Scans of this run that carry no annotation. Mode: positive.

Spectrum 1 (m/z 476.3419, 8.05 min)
105.0075	7
117.0753	7
123.0350	7
150.1426	9
163.1505	10
203.1747	13
221.1565	10
222.1551	7
235.1721	9
269.2304	7
305.2437	16
306.2430	10
324.7064	7
343.1955	100
344.1964	27
347.1859	9
361.2040	26
362.2048	15

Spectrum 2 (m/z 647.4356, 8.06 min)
87.9999	2
327.2144	2
343.1951	100
344.1982	19
345.2026	4
347.1851	3
349.2141	4
361.2047	26
362.2039	6
363.2109	3
366.2569	3
411.1817	2
647.4316	14

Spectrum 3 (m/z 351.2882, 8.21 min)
109.1012	5
119.0857	5
194.1893	5
203.1405	5
219.1070	4
223.0340	4
274.1977	5
289.0802	4
301.2990	5
303.2228	5
330.7486	4
331.3151	5
336.3375	4
337.3055	6
348.6522	4
349.2123	45
349.2680	7
351.2871	100

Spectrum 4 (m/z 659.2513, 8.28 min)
117.0901	8
153.0190	9
159.0878	9
189.1219	10
268.1339	7
311.2537	8
318.9500	9
340.1563	8
343.2505	8
370.0608	8
387.0207	8
396.0352	9
405.2468	8
408.2642	8
449.2282	8
466.5325	7
657.3915	17
659.2457	100

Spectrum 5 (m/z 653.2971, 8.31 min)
159.1281	11
195.0971	12
255.2308	11
293.2129	10
339.2861	100
340.2873	10
357.8465	11
489.2168	14
517.2271	12
553.3132	12
573.2560	11
575.2567	31
576.2639	18
577.2701	12
635.2859	14
636.2935	27
650.4214	18
653.2976	66

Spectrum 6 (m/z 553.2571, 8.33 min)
111.0831	4
119.0866	3
167.0736	4
179.1067	4
186.9580	3
235.1310	8
236.1300	4
243.1329	3
327.2108	4
355.1786	5
359.2073	4
385.2341	4
446.2821	3
462.5610	3
526.1641	7
551.0753	4
551.2516	9
553.2574	100

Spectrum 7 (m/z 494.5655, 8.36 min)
44.9183	4
226.9508	8
237.1066	5
242.2786	4
271.3248	5
272.0892	5
288.9195	6
300.2242	5
337.2157	5
349.1876	5
373.2039	5
381.2987	7
391.2146	6
427.3407	5
429.1644	4
452.2854	5
483.9183	5
494.5644	100

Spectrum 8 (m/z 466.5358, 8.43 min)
164.1357	5
185.0984	6
211.0077	5
230.9115	5
233.1633	5
244.0989	6
282.9908	6
285.9583	5
292.1575	5
322.9189	5
339.2848	8
342.2745	5
364.8611	6
383.2247	5
421.2841	6
423.2375	13
426.1389	5
466.5322	100

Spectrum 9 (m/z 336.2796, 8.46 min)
131.0000	9
178.0850	5
179.8156	5
187.1356	9
191.8691	6
196.1426	4
197.1431	4
198.1728	4
205.1481	6
215.1506	4
229.0634	5
235.8423	5
272.2893	4
278.1998	4
281.2180	6
289.2018	5
299.2304	8
336.2780	100

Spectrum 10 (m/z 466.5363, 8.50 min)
98.9720	8
133.0989	8
187.0070	7
197.1209	9
221.1121	7
225.1136	10
279.2136	8
301.2114	8
339.2840	8
371.2533	7
386.8728	7
395.3274	7
399.1117	7
405.6593	7
423.1003	9
423.2339	12
464.7812	11
466.5334	100

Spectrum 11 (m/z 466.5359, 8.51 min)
141.0701	11
153.0734	9
183.1324	8
194.1172	9
247.1496	9
267.1316	9
299.0493	12
304.2136	9
321.2117	8
331.1324	9
349.6600	12
367.1688	19
369.1967	12
382.8860	10
397.3004	8
398.1181	10
415.0775	10
466.5332	100

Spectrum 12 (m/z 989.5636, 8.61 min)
226.9541	4
245.1515	5
386.8927	4
538.9332	4
574.6497	4
578.7937	4
641.2395	7
644.9276	4
655.2676	4
659.3469	4
673.2656	100
673.3610	4
674.2651	37
675.2651	14
676.2664	5
930.5649	4
937.9869	4
955.5199	4

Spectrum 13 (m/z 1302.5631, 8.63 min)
376.6884	2
573.2487	5
574.2454	3
575.2582	3
599.0406	2
633.2692	20
634.2678	8
635.2773	3
650.2844	2
651.2812	100
651.4005	3
652.2842	59
653.2860	14
654.2868	2
655.2751	2

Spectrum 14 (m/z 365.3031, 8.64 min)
116.9721	6
184.8903	5
195.1143	6
219.9154	8
237.1315	7
239.1124	7
283.2191	6
296.1417	5
315.1096	6
316.2023	5
324.1547	6
329.2523	7
341.8740	6
342.1206	5
349.7462	5
363.1645	5
363.2691	5
365.2990	100

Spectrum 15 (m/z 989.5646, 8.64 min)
345.3013	3
379.2888	3
401.2543	5
537.2759	3
596.1116	3
603.2911	3
641.2292	10
655.2802	4
664.2625	3
673.0679	4
673.2656	100
674.2651	40
675.2637	15
676.2726	4
797.3283	3
875.6694	3
914.6898	3
930.1100	3

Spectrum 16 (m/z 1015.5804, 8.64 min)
641.2375	3
655.2515	3
673.2632	100
674.2667	48
675.2665	13
676.2700	3

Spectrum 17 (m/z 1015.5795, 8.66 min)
641.2250	3
673.2629	100
674.2671	42
675.2667	12
676.2672	2

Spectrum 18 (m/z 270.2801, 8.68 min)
125.1342	8
149.1343	7
166.9292	8
177.0849	7
188.0260	9
201.8544	7
203.0693	8
209.8901	8
218.0973	8
223.2030	8
224.0841	8
225.2266	8
254.2935	8
258.0237	9
258.0716	7
258.1675	8
258.9580	7
270.2775	100

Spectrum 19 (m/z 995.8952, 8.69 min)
181.1604	7
315.1368	6
331.2296	8
447.9016	6
555.7875	6
628.5184	6
649.2646	7
651.2763	9
652.2615	7
673.2604	100
674.2614	39
675.2736	21
676.2734	8
707.2411	12
740.7499	6
812.2656	8
849.1373	6
963.0315	6

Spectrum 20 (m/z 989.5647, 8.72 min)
149.0930	6
211.1609	7
420.2428	6
439.2584	6
477.2682	6
499.1586	6
548.8185	7
589.2538	7
613.2462	9
633.3893	8
638.2614	6
642.2500	8
651.2749	7
673.2622	100
674.2606	36
675.2662	10
676.2252	6
851.3851	7

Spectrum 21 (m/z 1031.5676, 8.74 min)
121.1041	7
237.1278	8
259.1217	6
283.1649	8
289.1172	8
293.2095	6
325.1939	7
383.3173	18
465.2314	8
487.1984	7
641.2346	7
673.2613	100
674.2676	72
674.3880	7
675.2601	25
676.2641	7
917.4345	7
988.4286	7

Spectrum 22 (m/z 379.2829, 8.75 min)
135.0530	5
142.0740	5
145.9462	5
177.0876	5
182.8521	5
218.8682	5
304.6924	5
308.8582	5
313.2071	11
317.3172	5
331.2133	8
356.2743	6
361.2976	5
363.2544	5
368.4394	6
370.9651	6
377.2609	8
379.2815	100

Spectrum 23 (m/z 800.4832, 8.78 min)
135.1108	2
227.9531	2
290.2044	2
318.2326	2
339.1685	8
353.2230	2
364.2452	8
381.3032	2
438.2203	2
443.9008	2
459.2247	8
460.2310	4
477.2346	2
613.3638	3
614.3651	2
736.2502	2
797.1486	2
800.4795	100

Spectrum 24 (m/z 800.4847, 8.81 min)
148.0838	2
306.2616	3
339.1663	4
364.2454	10
365.2455	2
366.2573	3
394.8405	2
459.2245	6
460.2321	4
466.5503	2
613.3641	5
614.3588	2
615.3559	3
652.4135	2
734.2755	2
735.4894	2
798.1755	2
800.4822	100

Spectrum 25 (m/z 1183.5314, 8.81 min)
252.3140	3
264.7944	3
311.3048	3
393.9788	3
502.9190	3
515.2474	5
516.2549	3
532.6392	4
533.1032	4
533.2534	100
534.2571	34
535.2607	12
536.2664	6
555.2347	3
618.2031	3
651.2777	5
652.2863	5
668.4484	3

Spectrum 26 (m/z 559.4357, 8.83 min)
158.0679	2
176.1619	2
276.1784	2
288.9253	4
291.2667	2
343.1954	2
354.8745	2
356.9058	2
358.9241	2
422.6903	2
431.1535	2
449.4871	2
478.5648	2
537.1683	3
556.2331	4
557.2369	3
557.8168	2
559.4320	100

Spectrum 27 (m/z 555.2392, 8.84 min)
121.0997	27
177.0877	23
200.2402	26
219.2129	29
220.9372	32
344.8493	25
380.1138	29
418.8771	28
439.7507	34
465.2097	24
485.9865	23
530.5142	37
537.2322	43
553.2380	44
553.2693	39
553.3220	17
555.2423	100

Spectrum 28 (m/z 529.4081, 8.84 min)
456.2220	7
458.2133	9
459.2540	8
470.2479	8
471.1735	13
471.2550	9
473.2353	8
485.2045	12
487.2433	7
489.2267	7
499.2305	8
500.2176	45
501.2317	21
505.2540	13
515.2432	100
516.2351	17
518.2434	8
529.4097	72

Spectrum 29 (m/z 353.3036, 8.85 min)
149.1343	6
195.1165	7
210.1411	5
220.9303	8
257.2506	6
275.1308	5
295.2817	6
301.2972	6
313.3023	6
322.2180	5
322.9079	7
335.2518	6
338.1881	6
345.2669	5
350.7993	6
351.1536	6
351.2793	8
353.3018	100

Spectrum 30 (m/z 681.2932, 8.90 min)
185.1324	4
353.3030	20
354.3047	5
436.2295	8
479.2019	5
480.2046	7
491.2442	4
517.2213	8
553.3088	5
563.2565	6
580.2725	5
590.2450	5
592.2873	5
663.2817	21
664.2791	5
669.2513	4
679.3320	5
681.2928	100

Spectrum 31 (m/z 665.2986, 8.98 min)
226.9554	5
243.9432	5
476.2121	4
488.2122	5
517.2176	7
518.2253	4
531.1988	7
545.2495	8
563.2707	8
573.2479	30
574.2433	7
575.2678	11
601.2458	9
602.2550	4
647.2880	10
648.2844	9
661.4740	5
665.2955	100

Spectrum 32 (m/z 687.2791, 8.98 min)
147.1214	10
158.9650	13
184.9583	14
186.8353	10
186.9560	13
220.9490	11
222.1607	9
255.0123	10
366.8747	15
440.9545	10
515.1569	11
516.2579	10
552.9948	11
607.2065	11
641.2362	11
642.2448	10
685.1050	14
687.2777	100

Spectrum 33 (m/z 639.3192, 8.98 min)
260.2216	11
274.1677	9
281.1955	9
465.2386	10
503.2420	57
504.2476	20
549.2847	21
550.2833	20
551.2945	12
565.2853	12
566.2907	10
567.2900	13
593.2690	22
594.2729	17
595.3392	12
596.8196	9
637.3061	18
639.3139	100

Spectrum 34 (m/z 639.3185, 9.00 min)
105.0646	6
266.1143	7
335.1064	7
392.1638	7
491.2069	9
497.1911	7
503.2440	21
504.2613	15
505.2160	7
523.3007	9
550.2919	7
560.2681	9
560.6979	7
567.3059	7
577.2808	10
611.2870	7
637.2971	12
639.3170	100

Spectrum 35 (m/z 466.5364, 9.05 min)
108.9494	4
181.1980	5
234.1062	5
239.1517	5
242.2767	5
242.2984	5
257.1517	5
262.9191	5
267.8702	5
326.1348	5
353.3029	13
354.3068	5
354.3534	5
381.2826	5
393.8244	7
427.3597	5
441.8023	4
466.5339	100

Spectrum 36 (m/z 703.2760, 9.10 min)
430.9099	2
498.9014	3
566.8986	1
570.2155	2
593.2816	2
601.2394	2
602.2441	2
612.2360	8
613.2161	2
615.2543	5
616.2615	12
617.2627	3
627.2469	1
628.2271	2
643.2494	3
671.2302	2
671.2681	2
703.2727	100

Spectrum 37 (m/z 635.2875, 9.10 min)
226.9530	9
306.2683	8
362.9312	9
447.2217	9
448.2205	8
475.2147	9
476.2210	12
506.2244	7
519.2144	10
547.2653	15
548.2675	12
575.2651	47
576.2623	14
577.2812	13
607.2795	10
608.2951	13
633.3644	8
635.2847	100

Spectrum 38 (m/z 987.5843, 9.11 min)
160.9712	7
166.8162	6
226.9549	7
350.9149	6
399.9146	6
444.0349	6
616.2665	9
617.2640	8
642.7139	6
646.7721	6
657.1953	6
657.2648	100
658.2734	65
659.2693	23
703.2758	48
704.2807	26
705.2751	12
755.8859	6

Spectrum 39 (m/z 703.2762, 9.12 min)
430.9117	2
494.5668	1
515.1993	2
569.2167	1
593.2761	6
594.2764	1
597.2087	1
601.2435	3
612.2328	6
613.2400	2
615.2526	5
616.2610	14
617.2636	4
618.2772	1
643.2435	2
671.2560	3
672.2589	2
703.2731	100

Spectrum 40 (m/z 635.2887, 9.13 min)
239.0625	6
294.9433	6
361.1408	5
362.9291	7
447.2210	9
474.2068	8
475.2118	16
519.2350	6
529.2176	8
547.2667	12
548.2584	6
575.2675	27
575.3454	6
576.2762	12
577.2731	8
607.3029	6
633.3929	7
635.2861	100

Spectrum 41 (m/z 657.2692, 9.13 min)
105.0726	9
145.0597	8
183.1187	7
225.1551	7
246.9491	11
265.1928	7
294.1133	7
331.2733	11
463.2893	9
481.2332	8
518.8229	8
589.3939	7
590.7911	8
636.2867	8
640.0627	9
641.5742	8
655.7166	8
657.2673	100

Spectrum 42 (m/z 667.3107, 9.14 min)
474.1914	11
493.2220	17
506.2449	12
507.2329	11
545.2620	10
573.2546	13
574.2463	19
576.2546	11
593.2657	20
594.2822	27
595.2893	17
601.2441	12
607.2917	22
608.3140	17
608.3566	9
647.2841	16
665.2891	17
667.3119	100

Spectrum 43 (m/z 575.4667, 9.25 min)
145.1050	6
223.1463	5
246.1133	6
277.1735	6
288.9225	6
316.2257	5
325.1754	5
369.1957	5
378.2413	5
379.8959	5
464.1835	5
485.3278	5
542.1934	5
543.3452	7
573.3404	6
573.3976	11
573.7173	6
575.4626	100

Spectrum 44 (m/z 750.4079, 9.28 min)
159.9626	10
191.1059	10
220.1477	10
226.9556	36
311.0935	9
315.2249	9
324.2143	9
463.3650	9
575.5117	11
576.4960	10
653.2921	13
687.7579	10
709.3801	100
710.3734	84
711.3765	57
712.3817	28
717.9915	10
746.8541	10

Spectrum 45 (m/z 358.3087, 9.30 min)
124.1189	8
159.1281	9
184.1139	9
220.9356	11
240.8167	10
277.9840	9
285.2751	8
288.9209	15
310.1118	12
310.8693	8
314.8509	10
315.2313	11
326.6526	10
333.2323	8
334.1340	9
338.7558	8
356.2879	10
358.3067	100

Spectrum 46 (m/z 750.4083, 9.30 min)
199.8377	9
218.1415	10
395.3110	8
408.8961	8
440.0429	8
461.2387	8
467.5436	14
547.8351	8
571.8320	8
576.5248	11
622.1034	9
649.2650	9
693.3327	17
709.3811	100
710.3831	43
711.3696	52
712.3757	15
714.4023	9

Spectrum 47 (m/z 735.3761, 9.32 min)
226.9529	9
239.1579	5
305.2450	5
356.1202	5
356.6989	6
397.3277	6
456.2850	5
479.0742	5
555.4593	5
564.9183	5
635.2577	5
647.3580	11
657.3528	16
676.3797	8
685.3314	5
717.3662	5
718.3664	9
735.3740	100

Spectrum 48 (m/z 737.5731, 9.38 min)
163.1093	7
226.9532	8
262.2092	8
309.1482	8
353.3045	11
354.3080	8
379.3110	26
385.2304	8
528.8505	7
535.8306	7
563.4048	8
587.8333	8
598.8317	7
617.6822	7
658.3889	9
659.3953	8
735.3761	21
737.5663	100

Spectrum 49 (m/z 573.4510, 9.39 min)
159.9650	7
167.0088	7
214.9575	8
281.2151	7
290.8825	7
315.1613	7
338.3158	7
352.8933	6
394.8396	7
423.2873	11
450.5250	7
507.2657	6
509.3747	10
515.2808	7
523.7776	7
528.9741	9
555.3882	7
573.4449	100

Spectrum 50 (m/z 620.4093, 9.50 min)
166.0846	7
175.9561	7
177.0879	6
184.8846	7
226.9518	8
277.1763	7
278.1539	6
335.2449	7
424.8377	6
516.6882	8
555.0052	6
593.1986	6
605.2745	12
617.4156	10
618.3503	7
618.4398	16
618.5227	9
620.4105	100

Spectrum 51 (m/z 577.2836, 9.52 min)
421.1842	5
421.2384	9
433.1958	6
434.2012	6
448.2259	7
461.1918	13
475.2098	11
476.2486	8
503.2437	6
521.2570	9
522.2543	7
522.2925	5
549.2819	36
550.2933	14
561.2819	5
573.4478	6
574.4449	7
577.2806	100

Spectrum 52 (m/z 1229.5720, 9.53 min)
226.9500	5
406.8749	3
534.7410	3
549.2878	4
566.2888	5
577.2960	3
610.3112	4
612.0776	3
615.3664	3
634.9028	3
635.2847	11
636.2972	5
637.2772	3
653.2971	100
654.2991	51
655.2993	9
657.3149	3
878.6334	3

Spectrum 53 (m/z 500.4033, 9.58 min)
158.9726	29
159.9679	13
172.0025	19
184.8872	14
226.9516	54
252.8724	16
301.1974	17
321.8576	16
362.9386	15
413.4853	18
422.3347	13
432.8789	13
441.8488	14
444.2451	19
469.3792	15
490.4241	16
497.5750	12
500.4005	100

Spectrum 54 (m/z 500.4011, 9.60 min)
75.8827	15
158.9674	12
167.0398	15
226.9541	13
320.8652	14
333.0723	13
354.2671	14
362.9261	12
414.2661	14
430.9094	12
446.1846	13
451.2692	11
456.8377	12
497.5675	12
500.3997	100

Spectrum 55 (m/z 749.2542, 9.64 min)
144.1026	7
306.0979	6
313.1582	7
473.1208	8
487.2030	8
494.5849	7
520.5179	6
563.4156	7
575.5087	9
597.1897	7
601.2628	8
621.2375	12
631.4416	10
706.1228	6
709.3779	100
710.3908	23
711.3755	28
712.3878	29

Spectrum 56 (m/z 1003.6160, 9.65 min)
627.2573	3
659.2856	100
660.2870	46
661.2878	13

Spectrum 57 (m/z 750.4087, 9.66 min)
367.3177	13
436.0821	8
466.5422	10
540.8983	9
578.8507	10
588.2647	10
599.2722	9
653.3041	9
653.3652	10
695.3408	11
708.4101	8
709.3788	100
710.1063	9
710.3912	50
711.3776	52
712.3762	27
713.3846	13
750.4149	10

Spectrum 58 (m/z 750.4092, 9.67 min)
292.9167	9
299.2077	7
475.9261	7
495.5594	7
654.3185	11
681.8012	7
694.3322	9
695.3462	12
706.3929	7
709.3782	100
710.1537	8
710.3829	48
711.3774	50
712.3909	22
713.3820	14
744.6131	7
747.1644	7
747.8441	8

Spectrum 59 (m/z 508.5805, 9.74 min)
151.1461	3
254.1473	3
256.3008	3
257.3014	4
270.3055	3
275.1140	3
284.2966	4
312.1089	3
344.0361	4
348.3169	6
356.2664	4
375.8273	3
380.2957	3
393.3027	3
393.8832	3
411.3260	5
499.3604	3
508.5780	100

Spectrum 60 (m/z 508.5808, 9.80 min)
129.0654	6
177.0956	5
205.2107	5
210.0978	6
216.9086	6
226.9445	5
228.9579	5
256.2589	11
284.2900	9
306.8871	7
329.2377	6
333.1888	5
370.8349	6
465.3366	11
488.1564	6
505.2169	6
506.5495	6
508.5770	100

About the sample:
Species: Cyanobacteria
Acquired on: maXis
Preparation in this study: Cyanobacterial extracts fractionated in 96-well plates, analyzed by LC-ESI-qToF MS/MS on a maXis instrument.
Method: LC-ESI-qToF MS/MS, maXis
Project: Cyanobacteria
